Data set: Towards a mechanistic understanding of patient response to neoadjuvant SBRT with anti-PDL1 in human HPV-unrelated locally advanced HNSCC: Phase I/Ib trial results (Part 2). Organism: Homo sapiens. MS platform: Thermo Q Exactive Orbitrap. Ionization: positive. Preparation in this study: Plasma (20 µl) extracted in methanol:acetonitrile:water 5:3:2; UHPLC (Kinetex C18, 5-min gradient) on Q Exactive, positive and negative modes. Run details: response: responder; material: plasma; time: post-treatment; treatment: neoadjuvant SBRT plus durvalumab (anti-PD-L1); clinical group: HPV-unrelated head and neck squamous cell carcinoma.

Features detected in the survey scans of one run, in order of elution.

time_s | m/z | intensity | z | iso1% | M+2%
189 | 135.117 | 1.6e3 | - | - | -
190 | 95.060 | 2.8e4 | - | - | -
190 | 138.066 | 1.4e4 | - | - | -
190 | 136.087 | 1.2e4 | - | - | -
190 | 124.051 | 1.2e4 | - | - | -
190 | 152.082 | 8.2e3 | - | - | -
190 | 283.263 | 6.4e3 | - | - | -
190 | 380.209 | 6.2e3 | - | - | -
190 | 798.540 | 5.4e3 | 1 | 65 | -
190 | 175.098 | 5.3e3 | - | - | -
190 | 615.459 | 4.7e3 | - | - | -
190 | 150.066 | 4.2e3 | - | - | -
190 | 218.103 | 4.1e3 | - | - | -
190 | 75.055 | 4.0e3 | - | - | -
190 | 143.118 | 3.4e3 | - | - | -
190 | 226.035 | 2.8e3 | - | - | -
190 | 103.075 | 1.9e3 | - | - | -
190 | 290.074 | 1.8e3 | - | - | -
190 | 364.357 | 1.7e3 | - | - | -
190 | 215.089 | 1.5e3 | - | - | -
190 | 110.522 | 1.4e3 | - | - | -
190 | 99.055 | 2.9e4 | - | - | -
190 | 100.063 | 2.5e4 | - | - | -
190 | 84.057 | 1.2e4 | - | - | -
190 | 167.093 | 3.1e3 | - | - | -
190 | 123.055 | 2.5e3 | - | - | -
190 | 79.042 | 1.0e3 | - | - | -
191 | 81.045 | 1.0e5 | - | - | -
191 | 140.082 | 5.5e4 | - | - | -
191 | 71.060 | 1.4e4 | - | - | -
191 | 72.044 | 7.0e3 | - | - | -
191 | 132.102 | 2.3e3 | - | - | -
191 | 148.981 | 1.8e3 | - | - | -
191 | 101.071 | 3.8e5 | 1 | 4 | -
191 | 105.953 | 1.2e5 | - | - | -
191 | 102.091 | 4.2e4 | - | - | -
191 | 98.071 | 2.0e4 | - | - | -
191 | 86.096 | 1.7e4 | - | - | -
191 | 84.044 | 1.6e4 | - | - | -
191 | 104.107 | 1.4e4 | - | - | -
191 | 103.131 | 1.2e4 | - | - | -
191 | 120.055 | 9.2e3 | - | - | -
191 | 173.078 | 8.1e3 | - | - | -
191 | 90.072 | 6.9e3 | - | - | -
191 | 94.065 | 6.6e3 | - | - | -
191 | 68.050 | 6.3e3 | - | - | -
191 | 107.060 | 4.2e3 | - | - | -
191 | 468.308 | 3.8e3 | - | - | -
191 | 508.376 | 3.5e3 | - | - | -
191 | 65.019 | 3.4e3 | - | - | -
191 | 195.123 | 3.2e3 | - | - | -
191 | 107.070 | 2.8e3 | - | - | -
191 | 155.118 | 2.8e3 | - | - | -
191 | 184.112 | 2.7e3 | - | - | -
191 | 145.030 | 2.6e3 | - | - | -
191 | 112.087 | 2.4e3 | - | - | -
191 | 151.123 | 2.3e3 | - | - | -
191 | 254.190 | 2.3e3 | - | - | -
191 | 123.100 | 2.2e3 | - | - | -
191 | 299.110 | 2.2e3 | - | - | -
191 | 517.308 | 2.1e3 | - | - | -
191 | 129.102 | 1.9e3 | - | - | -
191 | 252.174 | 1.9e3 | - | - | -
191 | 114.066 | 1.6e3 | - | - | -
192 | 139.915 | 9.4e3 | - | - | -
192 | 122.924 | 6.2e3 | - | - | -
192 | 112.896 | 4.4e3 | - | - | -
192 | 106.950 | 3.6e3 | - | - | -
192 | 759.636 | 3.4e3 | - | - | -
192 | 666.603 | 1.6e3 | - | - | -
192 | 116.082 | 1.6e3 | - | - | -
192 | 568.337 | 1.5e3 | - | - | -
192 | 310.310 | 4.5e3 | - | - | -
192 | 732.609 | 4.3e3 | - | - | -
192 | 783.067 | 2.4e3 | - | - | -
192 | 807.634 | 2.2e3 | - | - | -
192 | 85.067 | 1.5e3 | - | - | -
193 | 97.040 | 2.2e3 | - | - | -
193 | 79.029 | 1.8e3 | - | - | -
193 | 144.838 | 1.7e3 | - | - | -
193 | 144.935 | 2.0e3 | - | - | -
193 | 192.138 | 1.9e3 | - | - | -
193 | 346.009 | 1.8e3 | - | - | -
194 | 812.671 | 4.0e3 | - | - | -
194 | 431.351 | 3.8e3 | - | - | -
194 | 139.074 | 3.7e3 | - | - | -
194 | 205.017 | 3.5e3 | - | - | -
194 | 453.333 | 2.7e3 | - | - | -
194 | 227.154 | 2.7e3 | - | - | -
194 | 222.052 | 2.5e3 | - | - | -
194 | 133.033 | 2.0e3 | - | - | -
194 | 242.284 | 2.0e3 | - | - | -
194 | 743.577 | 1.5e3 | - | - | -
194 | 163.098 | 1.9e4 | - | - | -
194 | 102.068 | 3.9e3 | - | - | -
194 | 96.068 | 3.7e3 | - | - | -
194 | 757.621 | 1.8e3 | - | - | -
195 | 179.093 | 3.1e4 | 1 | 8 | -
195 | 135.067 | 5.4e3 | - | - | -
195 | 841.527 | 3.9e3 | - | - | -
